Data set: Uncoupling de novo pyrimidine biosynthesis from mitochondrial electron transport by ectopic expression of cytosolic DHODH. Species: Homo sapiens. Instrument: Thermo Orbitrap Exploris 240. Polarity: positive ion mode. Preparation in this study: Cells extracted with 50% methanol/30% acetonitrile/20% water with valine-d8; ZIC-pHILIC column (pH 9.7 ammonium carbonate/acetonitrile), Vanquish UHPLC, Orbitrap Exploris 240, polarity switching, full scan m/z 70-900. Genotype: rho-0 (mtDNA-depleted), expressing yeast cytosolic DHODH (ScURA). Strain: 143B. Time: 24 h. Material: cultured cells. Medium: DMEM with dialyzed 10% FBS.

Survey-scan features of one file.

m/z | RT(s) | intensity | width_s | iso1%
806.570 | 270 | 9.4e4 | 47 | -
212.104 | 270 | 7.7e4 | 11 | -
319.116 | 270 | 7.3e4 | 13 | -
107.967 | 271 | 6.8e4 | 36 | -
87.100 | 272 | 1.1e6 | 9 | -
176.066 | 272 | 3.4e5 | 22 | -
134.106 | 273 | 4.0e5 | 18 | 10
69.070 | 273 | 3.9e5 | 16 | -
212.089 | 273 | 1.2e5 | 35 | -
252.127 | 273 | 9.5e4 | 27 | -
80.050 | 273 | 8.4e4 | 13 | -
195.123 | 274 | 5.2e5 | 5 | -
86.098 | 274 | 1.4e5 | 9 | -
205.082 | 274 | 8.7e4 | 19 | -
86.099 | 274 | 7.8e4 | 8 | -
444.270 | 274 | 7.8e4 | 46 | -
185.048 | 274 | 7.5e4 | 28 | -
370.234 | 275 | 8.5e5 | 45 | 21
130.159 | 275 | 4.1e5 | 8 | -
343.190 | 275 | 9.8e4 | 22 | -
522.379 | 275 | 8.6e4 | 25 | 36
251.124 | 276 | 1.0e6 | 26 | -
179.064 | 276 | 7.0e4 | 90 | -
387.154 | 276 | 6.2e4 | 24 | -
213.123 | 277 | 2.6e5 | 84 | -
389.203 | 277 | 2.5e5 | 20 | 18
132.113 | 277 | 6.5e4 | 15 | -
227.064 | 278 | 1.7e5 | 23 | -
132.108 | 278 | 9.4e4 | 10 | -
246.108 | 278 | 7.2e4 | 34 | -
257.074 | 278 | 6.4e4 | 18 | -
103.087 | 279 | 7.7e5 | 5 | -
132.105 | 279 | 4.8e5 | 5 | -
98.071 | 279 | 3.1e5 | 7 | -
101.071 | 279 | 1.9e5 | 5 | -
210.124 | 279 | 9.8e4 | 22 | -
248.149 | 280 | 9.5e4 | 22 | -
202.144 | 280 | 9.2e4 | 17 | -
291.070 | 281 | 3.0e5 | 16 | 17
270.145 | 281 | 1.2e5 | 26 | -
137.046 | 281 | 1.1e5 | 14 | -
319.055 | 281 | 9.4e4 | 40 | -
289.176 | 281 | 9.2e4 | 22 | -
269.088 | 281 | 8.2e4 | 15 | -
223.144 | 281 | 7.2e4 | 22 | -
132.111 | 281 | 6.5e4 | 21 | -
208.133 | 281 | 6.4e4 | 26 | -
307.044 | 282 | 1.1e5 | 17 | -
150.054 | 282 | 1.4e5 | 7 | -
190.107 | 284 | 1.1e6 | 20 | -
212.090 | 284 | 1.7e5 | 25 | -
734.570 | 285 | 6.9e4 | 21 | -
172.072 | 286 | 1.4e5 | 7 | -
238.012 | 286 | 8.5e4 | 23 | -
188.035 | 286 | 8.2e4 | 19 | -
280.090 | 287 | 2.9e5 | 28 | -
176.038 | 288 | 3.3e5 | 26 | -
235.080 | 288 | 2.3e5 | 107 | -
361.146 | 288 | 9.2e4 | 16 | -
209.069 | 288 | 7.3e4 | 51 | -
179.103 | 288 | 7.0e4 | 18 | -
365.055 | 288 | 6.9e4 | 12 | -
190.107 | 289 | 1.0e6 | 26 | -
258.108 | 289 | 5.5e5 | 26 | 12
161.092 | 289 | 1.4e5 | 17 | -
158.027 | 289 | 7.4e4 | 27 | -
102.055 | 290 | 2.0e5 | 20 | -
388.190 | 290 | 1.6e5 | 17 | 22
220.118 | 290 | 1.3e5 | 5 | -
166.053 | 290 | 1.3e5 | 16 | -
150.062 | 291 | 2.3e5 | 17 | -
491.178 | 291 | 1.3e5 | 20 | -
151.055 | 291 | 1.2e5 | 17 | -
304.010 | 291 | 7.7e4 | 20 | -
194.022 | 292 | 3.9e5 | 18 | -
150.055 | 292 | 3.1e5 | 10 | -
151.058 | 292 | 2.6e5 | 18 | -
407.160 | 292 | 2.2e5 | 13 | -
148.043 | 292 | 1.7e5 | 16 | -
193.095 | 292 | 1.5e5 | 52 | -
201.085 | 292 | 1.1e5 | 16 | -
405.110 | 292 | 1.0e5 | 18 | -
153.057 | 292 | 8.3e4 | 20 | -
256.137 | 292 | 6.8e4 | 27 | -
277.095 | 292 | 6.4e4 | 40 | -
150.061 | 293 | 2.8e5 | 9 | -
310.140 | 294 | 1.7e5 | 25 | -
261.121 | 295 | 2.4e5 | 97 | -
220.118 | 295 | 2.3e5 | 7 | -
332.122 | 295 | 6.1e4 | 24 | -
255.134 | 295 | 4.1e5 | 36 | -
342.202 | 295 | 7.5e4 | 42 | -
123.055 | 296 | 1.3e5 | 69 | -
139.050 | 298 | 9.0e5 | 21 | -
213.087 | 299 | 1.2e5 | 34 | -
138.055 | 300 | 9.4e4 | 18 | -
212.099 | 301 | 2.3e5 | 5 | -
157.061 | 301 | 1.2e5 | 21 | -
212.104 | 301 | 8.0e4 | 17 | -
140.054 | 302 | 6.9e4 | 21 | -
194.102 | 305 | 1.8e5 | 17 | -
205.091 | 305 | 1.4e5 | 10 | -
170.060 | 306 | 1.3e5 | 15 | -
176.092 | 307 | 1.5e5 | 19 | -
218.092 | 307 | 1.4e5 | 17 | -
443.229 | 307 | 8.1e4 | 18 | -
250.051 | 308 | 7.6e5 | 62 | -
249.061 | 308 | 6.9e5 | 19 | 12
227.079 | 308 | 4.8e5 | 16 | -
409.187 | 308 | 3.0e5 | 11 | 24
243.053 | 308 | 2.3e5 | 18 | 17
146.060 | 308 | 1.9e5 | 17 | -
431.169 | 308 | 1.6e5 | 12 | 27
206.094 | 308 | 1.3e5 | 16 | -
299.197 | 308 | 1.2e5 | 25 | -
189.068 | 308 | 6.8e4 | 14 | -
417.188 | 308 | 6.2e4 | 17 | -
188.075 | 308 | 1.1e5 | 11 | -
227.114 | 308 | 8.6e4 | 20 | -
475.133 | 308 | 6.6e4 | 15 | -
159.092 | 309 | 1.1e6 | 11 | 12
445.165 | 309 | 3.0e5 | 69 | -
216.066 | 309 | 2.2e5 | 53 | -
205.091 | 309 | 1.5e5 | 15 | -
132.081 | 309 | 7.5e4 | 14 | -
177.087 | 309 | 7.3e4 | 32 | -
175.087 | 309 | 7.2e4 | 14 | -
157.076 | 309 | 6.1e4 | 14 | -
205.102 | 310 | 1.1e5 | 12 | -
221.092 | 310 | 9.6e4 | 21 | -
295.129 | 310 | 9.3e4 | 32 | -
228.082 | 310 | 8.2e4 | 9 | -
416.185 | 311 | 3.2e5 | 17 | -
261.145 | 311 | 2.1e5 | 34 | -
460.149 | 311 | 1.8e5 | 19 | 24
315.159 | 311 | 1.1e5 | 53 | -
130.065 | 311 | 9.2e4 | 17 | -
251.054 | 311 | 6.2e4 | 74 | -
207.104 | 312 | 1.1e5 | 15 | -
188.066 | 312 | 9.7e4 | 7 | -
265.035 | 312 | 7.3e4 | 16 | -
118.086 | 313 | 1.2e6 | 7 | -
298.185 | 314 | 1.2e5 | 59 | -
384.180 | 315 | 1.4e5 | 19 | -
126.137 | 319 | 1.1e6 | 6 | -
194.048 | 319 | 1.1e6 | 14 | 9
72.081 | 319 | 9.7e5 | 7 | -
257.150 | 319 | 1.5e5 | 43 | -
208.118 | 319 | 8.5e4 | 35 | -
266.075 | 320 | 1.0e5 | 14 | -
112.051 | 320 | 9.1e4 | 13 | -
146.027 | 320 | 6.8e4 | 39 | -
244.093 | 321 | 1.3e5 | 15 | -
286.661 | 321 | 8.7e4 | 23 | -
230.114 | 321 | 7.2e4 | 35 | -
297.181 | 323 | 6.3e5 | 35 | -
367.144 | 323 | 8.6e4 | 11 | -
194.048 | 324 | 1.2e6 | 18 | -
322.187 | 324 | 7.9e4 | 20 | -
127.050 | 325 | 3.5e5 | 22 | -
190.107 | 326 | 1.0e6 | 16 | -
85.076 | 326 | 7.1e5 | 4 | -
103.087 | 326 | 4.5e5 | 4 | -
98.071 | 326 | 3.0e5 | 5 | -
101.071 | 326 | 1.1e5 | 4 | -
186.076 | 326 | 9.2e4 | 26 | -
385.256 | 327 | 1.8e5 | 23 | -
262.176 | 327 | 8.1e4 | 14 | -
196.044 | 327 | 6.5e4 | 29 | -
203.139 | 328 | 7.3e5 | 9 | -
195.123 | 328 | 5.3e5 | 54 | -
303.192 | 329 | 1.0e5 | 13 | -
266.013 | 329 | 7.0e4 | 96 | -
162.050 | 330 | 1.8e5 | 18 | -
222.097 | 330 | 9.2e4 | 25 | -
203.103 | 331 | 3.7e5 | 32 | 8
204.087 | 331 | 1.9e5 | 41 | -
134.081 | 331 | 7.4e4 | 26 | -
244.079 | 332 | 5.0e5 | 22 | 12
244.129 | 332 | 4.7e5 | 30 | -
500.297 | 332 | 8.3e4 | 21 | -
204.142 | 332 | 7.6e4 | 15 | -
118.084 | 333 | 6.2e5 | 8 | -
125.130 | 333 | 6.0e5 | 6 | 17
126.134 | 333 | 2.4e5 | 7 | -
212.090 | 333 | 1.6e5 | 33 | -
159.113 | 333 | 9.9e4 | 20 | -
350.290 | 333 | 9.7e4 | 201 | -
241.099 | 333 | 9.3e4 | 20 | -
238.012 | 333 | 9.1e4 | 34 | -
810.601 | 333 | 7.5e4 | 20 | -
223.180 | 333 | 7.0e4 | 53 | -
747.610 | 333 | 6.6e4 | 25 | -
219.117 | 333 | 6.3e4 | 21 | -
131.082 | 334 | 7.2e4 | 31 | -
73.078 | 334 | 6.8e4 | 15 | -
422.311 | 334 | 6.2e4 | 19 | -
199.071 | 335 | 2.6e5 | 6 | -
216.030 | 335 | 2.1e5 | 23 | -
411.285 | 335 | 9.9e4 | 17 | -
291.085 | 335 | 6.1e4 | 10 | -
760.586 | 336 | 9.2e5 | 20 | 46
732.554 | 336 | 5.0e5 | 20 | 55
130.086 | 336 | 4.8e5 | 17 | 9
786.601 | 336 | 4.2e5 | 20 | 54
758.570 | 336 | 3.7e5 | 19 | -
260.197 | 336 | 1.4e5 | 17 | -
784.586 | 336 | 1.2e5 | 18 | 63
404.206 | 336 | 1.1e5 | 10 | -
128.143 | 336 | 9.1e4 | 10 | -
365.106 | 336 | 8.8e4 | 88 | -
718.575 | 336 | 7.9e4 | 20 | 64
260.149 | 336 | 7.8e4 | 20 | -
373.138 | 336 | 6.7e4 | 22 | -
240.095 | 337 | 9.2e5 | 22 | -
119.083 | 337 | 2.9e5 | 11 | -
746.606 | 337 | 1.5e5 | 17 | -
273.048 | 337 | 1.5e5 | 10 | -
248.124 | 337 | 1.4e5 | 24 | -
246.134 | 337 | 1.0e5 | 15 | -
245.133 | 337 | 9.0e4 | 19 | -
270.106 | 337 | 7.9e4 | 14 | -
356.218 | 337 | 6.9e5 | 17 | 22
218.114 | 337 | 5.3e5 | 27 | -
257.074 | 337 | 4.6e5 | 11 | 11
706.539 | 337 | 2.0e5 | 19 | 39
127.134 | 337 | 1.7e5 | 14 | -
808.585 | 337 | 1.6e5 | 19 | -
170.100 | 337 | 1.4e5 | 17 | -
62.098 | 337 | 9.9e4 | 10 | -
244.118 | 337 | 9.7e4 | 25 | -
226.927 | 337 | 8.5e4 | 7 | -
378.285 | 337 | 8.4e4 | 112 | -
167.163 | 337 | 6.4e4 | 10 | -
128.107 | 337 | 6.2e4 | 26 | -
125.130 | 338 | 8.4e5 | 9 | -
364.268 | 338 | 4.1e5 | 16 | -
746.570 | 338 | 9.1e4 | 22 | -
352.171 | 338 | 7.3e4 | 13 | -
430.255 | 338 | 6.2e4 | 21 | -
759.573 | 339 | 1.8e5 | 16 | -
168.069 | 339 | 8.1e4 | 26 | -
212.104 | 339 | 6.3e4 | 15 | -
106.086 | 339 | 6.2e4 | 59 | -
157.988 | 339 | 6.2e4 | 40 | -
198.113 | 339 | 6.1e4 | 48 | -
79.125 | 340 | 1.7e5 | 11 | -
147.076 | 340 | 1.7e5 | 22 | -
335.985 | 340 | 8.5e4 | 15 | -
126.143 | 340 | 7.7e4 | 9 | -
365.272 | 341 | 8.1e4 | 13 | -
288.203 | 342 | 3.9e5 | 18 | -
337.983 | 342 | 7.2e4 | 17 | -
207.098 | 342 | 6.7e4 | 24 | -
86.060 | 343 | 3.4e5 | 205 | -
124.897 | 343 | 6.9e4 | 22 | -
70.065 | 344 | 1.2e6 | 4 | -
212.090 | 344 | 2.2e5 | 6 | -
126.140 | 344 | 1.7e5 | 14 | -
126.895 | 344 | 8.8e4 | 19 | -
397.218 | 345 | 7.4e4 | 31 | -
273.181 | 346 | 3.7e5 | 15 | -
220.118 | 346 | 1.8e5 | 5 | -
205.118 | 346 | 1.3e5 | 23 | -
342.202 | 346 | 6.2e4 | 14 | -
284.197 | 347 | 6.7e4 | 21 | -
428.239 | 349 | 6.2e4 | 19 | -
195.123 | 351 | 5.5e5 | 5 | -
282.120 | 351 | 2.0e5 | 15 | 25
371.122 | 351 | 7.8e4 | 15 | -
281.134 | 351 | 6.7e4 | 36 | -
212.104 | 352 | 6.7e4 | 15 | -
118.077 | 353 | 1.6e5 | 15 | -
301.176 | 353 | 8.8e4 | 12 | -
498.281 | 353 | 6.8e4 | 12 | -
734.569 | 354 | 1.4e5 | 4 | -
315.172 | 354 | 6.7e4 | 8 | -
161.092 | 354 | 6.5e4 | 31 | -
169.017 | 354 | 6.3e4 | 17 | -
195.123 | 355 | 5.6e5 | 6 | -
117.068 | 355 | 4.5e5 | 12 | 10
146.165 | 355 | 3.1e5 | 58 | -
138.053 | 355 | 2.6e5 | 12 | -
116.077 | 355 | 1.3e5 | 8 | -
154.026 | 355 | 8.9e4 | 12 | -
315.301 | 355 | 7.8e4 | 18 | -
240.171 | 355 | 7.3e4 | 6 | -
116.073 | 356 | 8.8e5 | 12 | -
160.108 | 356 | 4.7e5 | 11 | 13
354.202 | 356 | 3.2e5 | 15 | 20
160.034 | 356 | 2.9e5 | 14 | -
309.148 | 356 | 2.7e5 | 12 | 17
116.075 | 356 | 2.4e5 | 9 | -
231.134 | 356 | 2.3e5 | 11 | -
297.080 | 356 | 8.0e4 | 9 | -
157.097 | 356 | 7.9e4 | 21 | -
303.191 | 357 | 1.1e5 | 8 | -
253.116 | 357 | 1.1e5 | 10 | -
166.072 | 357 | 9.6e4 | 16 | -
407.099 | 357 | 6.7e4 | 13 | -
199.071 | 358 | 3.5e5 | 7 | -
174.149 | 359 | 9.0e4 | 14 | -
182.081 | 360 | 4.9e5 | 4 | -
423.183 | 360 | 1.0e5 | 86 | -
240.152 | 360 | 9.2e4 | 34 | -
164.092 | 361 | 1.7e5 | 35 | -
718.023 | 361 | 8.8e4 | 15 | -
116.089 | 361 | 8.8e4 | 9 | -
306.081 | 361 | 6.5e4 | 8 | -
292.036 | 362 | 2.6e5 | 17 | -
80.948 | 362 | 1.7e5 | 23 | -
378.133 | 362 | 1.4e5 | 8 | -
260.149 | 362 | 1.2e5 | 7 | -
349.994 | 362 | 1.2e5 | 8 | -
294.033 | 362 | 9.1e4 | 20 | -
351.991 | 362 | 6.9e4 | 9 | -
177.043 | 363 | 3.9e5 | 6 | -
130.159 | 364 | 4.4e5 | 20 | 17
343.006 | 364 | 8.0e4 | 15 | -
327.192 | 364 | 6.4e5 | 9 | -
212.088 | 364 | 2.1e5 | 17 | -
224.113 | 364 | 2.0e5 | 44 | -
354.036 | 364 | 1.3e5 | 24 | -
85.076 | 364 | 9.8e4 | 17 | -
82.945 | 364 | 7.3e4 | 10 | -
241.118 | 365 | 1.1e6 | 7 | 11
194.048 | 365 | 5.5e5 | 7 | 8
284.099 | 365 | 2.0e5 | 10 | -
152.057 | 365 | 6.2e4 | 7 | -
273.181 | 366 | 8.3e5 | 7 | 15
199.071 | 366 | 7.6e5 | 10 | 10
220.935 | 366 | 1.2e5 | 30 | -
345.003 | 366 | 7.9e4 | 19 | -
255.134 | 366 | 7.9e4 | 10 | -
164.930 | 366 | 6.9e4 | 22 | -
212.084 | 366 | 6.3e4 | 16 | -
177.043 | 367 | 7.1e5 | 5 | -
189.123 | 367 | 5.3e5 | 13 | -
364.117 | 367 | 3.2e5 | 8 | 15
420.213 | 367 | 9.9e4 | 20 | -
176.038 | 367 | 6.9e4 | 15 | -
142.948 | 368 | 1.2e5 | 24 | -
193.134 | 368 | 8.9e4 | 30 | -
130.050 | 368 | 7.9e4 | 17 | -
410.041 | 368 | 7.5e4 | 18 | -
190.107 | 369 | 1.1e6 | 7 | -
277.176 | 369 | 1.9e5 | 18 | -
457.112 | 369 | 9.6e4 | 12 | -
147.044 | 370 | 6.5e5 | 6 | -
195.123 | 370 | 5.3e5 | 13 | -
224.059 | 370 | 2.8e5 | 16 | -
284.004 | 370 | 1.3e5 | 20 | -
280.154 | 370 | 6.1e4 | 7 | -
263.160 | 371 | 1.2e5 | 7 | -
231.134 | 371 | 1.2e5 | 11 | -
182.071 | 371 | 7.6e4 | 17 | -
126.136 | 372 | 6.4e5 | 6 | -
182.090 | 372 | 1.3e5 | 3 | -
383.218 | 372 | 1.0e5 | 20 | -
212.104 | 372 | 9.4e4 | 8 | -
873.075 | 372 | 9.2e4 | 10 | -
234.108 | 372 | 6.7e4 | 12 | -
243.134 | 373 | 3.7e5 | 7 | -
242.102 | 373 | 1.9e5 | 7 | -
329.171 | 373 | 1.3e5 | 11 | -
213.092 | 373 | 1.3e5 | 33 | -
786.165 | 373 | 1.1e5 | 12 | -
385.233 | 373 | 9.7e4 | 7 | -
192.086 | 373 | 7.8e4 | 25 | -
226.107 | 373 | 7.0e4 | 34 | -
119.049 | 374 | 4.3e5 | 20 | -
363.155 | 374 | 1.0e5 | 16 | -
245.113 | 374 | 8.2e4 | 13 | -
204.063 | 375 | 3.3e5 | 19 | 15
212.089 | 375 | 2.8e5 | 26 | -
242.019 | 375 | 9.6e4 | 19 | -
442.291 | 375 | 7.3e4 | 12 | -
190.107 | 376 | 9.9e5 | 7 | -
182.076 | 376 | 3.6e5 | 15 | -
215.094 | 376 | 1.6e5 | 18 | -
144.063 | 376 | 1.4e5 | 11 | -
346.004 | 376 | 1.1e5 | 18 | -
214.102 | 376 | 9.7e4 | 24 | -
224.092 | 376 | 8.3e4 | 8 | -
331.002 | 376 | 7.6e4 | 14 | -
495.091 | 376 | 6.2e4 | 18 | -
356.191 | 376 | 6.1e4 | 41 | -
226.045 | 377 | 1.2e6 | 17 | 11
251.141 | 377 | 4.1e5 | 8 | -
212.089 | 377 | 2.5e5 | 26 | -
184.088 | 377 | 2.3e5 | 19 | -
437.133 | 377 | 1.5e5 | 12 | -
315.159 | 377 | 1.0e5 | 13 | -
250.144 | 377 | 9.3e4 | 9 | -
273.123 | 377 | 9.0e4 | 8 | -
285.206 | 377 | 6.3e4 | 45 | -
198.089 | 377 | 1.8e5 | 7 | -
213.101 | 377 | 1.2e5 | 41 | -
220.133 | 377 | 9.7e4 | 149 | -
260.197 | 377 | 8.9e4 | 10 | -
